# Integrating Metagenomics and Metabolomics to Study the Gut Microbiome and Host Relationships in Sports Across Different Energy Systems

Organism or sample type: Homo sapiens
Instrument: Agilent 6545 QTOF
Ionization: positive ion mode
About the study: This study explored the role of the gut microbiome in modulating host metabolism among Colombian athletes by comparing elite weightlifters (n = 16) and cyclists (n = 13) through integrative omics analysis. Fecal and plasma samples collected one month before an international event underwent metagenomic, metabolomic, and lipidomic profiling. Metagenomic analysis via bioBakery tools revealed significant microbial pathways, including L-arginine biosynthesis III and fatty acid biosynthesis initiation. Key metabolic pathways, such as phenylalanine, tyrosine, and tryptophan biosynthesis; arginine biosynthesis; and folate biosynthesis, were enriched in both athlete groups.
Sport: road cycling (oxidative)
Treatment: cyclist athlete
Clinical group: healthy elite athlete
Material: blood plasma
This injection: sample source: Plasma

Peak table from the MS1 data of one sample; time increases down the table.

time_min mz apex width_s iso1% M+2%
8.56 93.985 2.5e3 4 - -
8.56 330.264 2.2e3 4 - -
8.56 981.502 1.4e3 8 118 -
8.56 1079.427 1.1e3 6 - -
8.56 883.659 1.1e3 6 - -
8.58 887.753 2.8e3 8 - -
8.58 981.947 1.9e3 11 - -
8.59 583.255 6.8e3 4 42 -
8.59 874.954 1.4e3 6 - -
8.59 75.974 1.2e3 25 - -
8.59 986.453 1.2e3 5 - -
8.61 1092.929 6.4e3 12 174 -
8.61 1093.808 5.3e3 7 - -
8.61 971.942 5.1e3 6 - -
8.61 985.831 4.5e3 11 187 -
8.61 971.831 4.2e3 8 119 -
8.61 971.715 4.1e3 10 102 -
8.61 887.554 2.0e3 7 - -
8.61 887.453 1.9e3 7 87 -
8.61 1080.926 1.7e3 14 - -
8.61 887.856 1.5e3 10 - -
8.61 1093.741 1.2e3 9 - -
8.61 986.558 1.1e3 9 - -
8.61 972.609 1.1e3 6 - -
8.63 386.291 5.8e3 4 - -
8.63 1092.801 3.3e3 11 - -
8.63 972.275 2.9e3 9 - -
8.63 1093.237 2.3e3 9 - -
8.63 1080.549 2.2e3 8 102 -
8.63 887.652 1.7e3 14 - -
8.63 982.058 1.5e3 14 183 -
8.63 1096.176 1.5e3 11 - -
8.63 1096.425 1.4e3 6 - -
8.63 1080.171 1.4e3 12 167 -
8.63 986.222 1.4e3 7 - -
8.63 702.342 1.4e3 12 - -
8.63 977.713 1.3e3 8 - -
8.63 1093.853 1.1e3 10 144 -
8.64 1086.487 5.8e3 12 - -
8.64 980.111 4.3e3 8 72 -
8.64 1086.606 4.2e3 7 - -
8.64 416.214 3.9e3 4 - -
8.64 471.269 3.2e3 4 - -
8.64 1085.736 2.5e3 9 67 -
8.64 1000.624 2.3e3 8 - -
8.64 882.350 2.3e3 9 - -
8.64 1084.052 2.2e3 7 - -
8.64 881.653 2.2e3 11 - -
8.64 585.268 1.9e3 6 - -
8.64 1083.679 1.8e3 6 81 -
8.64 985.602 1.8e3 8 - -
8.64 1086.990 1.8e3 5 - -
8.64 984.001 1.6e3 6 - -
8.64 960.714 1.5e3 6 - -
8.64 985.379 1.5e3 10 191 -
8.64 874.848 1.4e3 9 - -
8.64 1000.739 1.4e3 9 - -
8.64 1050.663 1.2e3 8 - -
8.64 1089.840 1.2e3 7 - -
8.64 980.773 1.1e3 6 163 -
8.64 974.376 1.1e3 8 - -
8.66 979.995 5.3e3 7 92 -
8.66 882.154 4.8e3 6 - -
8.66 881.854 4.5e3 7 - -
8.66 869.049 3.4e3 8 - -
8.66 1089.051 3.1e3 6 82 -
8.66 1088.927 3.0e3 7 95 -
8.66 982.497 2.6e3 9 - -
8.66 1000.509 2.4e3 9 - -
8.66 869.449 2.0e3 8 - -
8.66 971.489 1.9e3 8 84 -
8.66 1083.799 1.7e3 6 - -
8.66 1080.296 1.7e3 10 126 -
8.66 980.649 1.6e3 7 - -
8.66 985.492 1.5e3 8 - -
8.66 116.973 1.4e3 21 - -
8.66 1071.167 1.4e3 8 - -
8.66 968.272 1.4e3 7 - -
8.66 121.101 1.4e3 38 - -
8.66 1092.417 1.4e3 8 - -
8.66 968.509 1.4e3 5 - -
8.66 971.373 1.3e3 9 102 -
8.66 887.346 1.3e3 8 - -
8.66 1014.522 1.3e3 9 - -
8.66 977.941 1.3e3 10 - -
8.66 1014.269 1.2e3 6 - -
8.66 1091.301 1.2e3 21 - -
8.66 1091.054 1.2e3 5 - -
8.66 874.643 1.1e3 7 - -
8.67 881.953 7.1e3 8 - -
8.67 965.161 4.9e3 7 67 -
8.67 869.150 4.8e3 4 - -
8.67 965.550 3.6e3 9 - -
8.67 869.250 3.3e3 7 - -
8.67 881.751 3.1e3 9 126 -
8.67 1085.551 3.0e3 8 - -
8.67 1092.672 2.9e3 6 - -
8.67 965.880 2.7e3 8 - -
8.67 971.605 2.5e3 11 - -
8.67 1000.276 2.1e3 6 - -
8.67 1000.391 2.1e3 12 - -
8.67 982.277 2.0e3 10 - -
8.67 1089.304 2.0e3 12 - -
8.67 966.105 1.9e3 8 - -
8.67 288.156 1.8e3 8 - -
8.67 881.553 1.7e3 7 - -
8.67 1088.679 1.7e3 6 151 -
8.67 982.607 1.6e3 10 - -
8.67 1092.540 1.6e3 8 - -
8.67 1000.956 1.6e3 5 - -
8.67 1095.801 1.1e3 10 128 -
8.69 965.997 3.0e3 8 - -
8.69 538.350 1.9e3 4 - -
8.69 1050.289 1.9e3 12 - -
8.69 968.157 1.8e3 10 - -
8.69 868.847 1.7e3 8 169 -
8.69 1050.167 1.7e3 7 - -
8.69 1080.423 1.7e3 9 - -
8.69 954.940 1.6e3 7 - -
8.69 869.542 1.1e3 9 - -
8.69 1000.846 1.1e3 10 - -
8.69 102.055 1.0e3 5 - -
8.71 1073.172 4.7e3 8 182 -
8.71 1086.617 4.6e3 8 - -
8.71 954.155 3.1e3 6 88 -
8.71 868.949 2.9e3 8 - -
8.71 1086.872 2.8e3 11 - -
8.71 106.086 2.7e3 8 - -
8.71 55.935 2.7e3 33 - -
8.71 1073.049 2.2e3 11 - -
8.71 1073.608 1.5e3 10 - -
8.71 1073.859 1.1e3 9 - -
8.71 338.342 1.1e3 10 - -
8.72 1073.299 6.3e3 10 123 -
8.72 1073.925 5.9e3 8 - -
8.72 1074.049 3.6e3 8 - -
8.72 954.044 2.0e3 8 172 -
8.72 1088.811 1.4e3 11 - -
8.72 968.386 1.1e3 9 - -
8.72 982.720 1.1e3 9 - -
8.74 954.269 3.2e3 7 92 -
8.74 1088.797 1.4e3 15 - -
8.76 1090.552 1.1e3 22 - -
8.77 386.291 2.7e3 5 - -
8.77 954.825 1.4e3 9 - -
8.77 1074.422 1.3e3 9 - -
8.77 1096.552 1.0e3 6 140 -
8.79 966.837 3.9e3 9 - -
8.79 966.390 3.5e3 10 - -
8.79 1094.179 2.4e3 8 - -
8.79 1090.180 2.0e3 4 - -
8.79 967.162 1.7e3 19 - -
8.79 1090.054 1.7e3 7 - -
8.79 1089.929 1.7e3 8 53 -
8.79 1088.007 1.5e3 13 - -
8.79 967.177 1.3e3 7 - -
8.79 1094.678 1.2e3 10 - -
8.79 102.013 1.1e3 11 - -
8.81 966.500 4.7e3 10 - -
8.81 1087.369 4.6e3 9 - -
8.81 952.272 3.0e3 9 88 -
8.81 93.034 3.0e3 4 - -
8.81 121.040 2.9e3 6 - -
8.81 1094.303 2.1e3 5 - -
8.81 1090.304 1.4e3 10 - -
8.81 1078.292 1.1e3 8 - -
8.81 1093.191 1.1e3 11 - -
8.81 206.917 1.1e3 32 - -
8.81 84.938 1.0e3 15 - -
8.82 1071.806 5.9e3 10 - -
8.82 1087.243 4.1e3 11 66 -
8.82 966.611 4.1e3 10 - -
8.82 1087.496 3.6e3 9 - -
8.82 1070.803 3.3e3 11 - -
8.82 966.945 3.2e3 9 - -
8.82 952.162 2.1e3 10 157 -
8.82 1087.863 1.9e3 7 120 -
8.82 200.238 1.9e3 5 - -
8.82 967.054 1.9e3 9 - -
8.82 1087.883 1.6e3 7 - -
8.82 952.051 1.6e3 12 264 -
8.82 1094.430 1.5e3 8 - -
8.84 966.723 4.7e3 9 - -
8.84 81.938 4.2e3 28 - -
8.84 1071.355 2.5e3 6 - -
8.84 1098.808 1.1e3 5 - -
8.84 941.268 1.1e3 6 - -
8.86 456.333 5.9e3 4 24 -
8.86 1077.913 2.3e3 4 - -
8.86 1071.493 1.9e3 14 - -
8.86 1071.734 1.9e3 6 129 -
8.86 952.826 1.4e3 9 - -
8.86 1077.666 1.3e3 11 - -
8.86 207.175 1.1e3 27 - -
8.87 414.301 5.2e3 3 - -
8.87 1058.549 2.1e3 13 76 -
8.87 432.311 2.0e3 3 - -
8.87 1070.676 1.2e3 12 - -
8.87 1059.172 1.1e3 7 - -
8.89 1058.669 3.6e3 13 - -
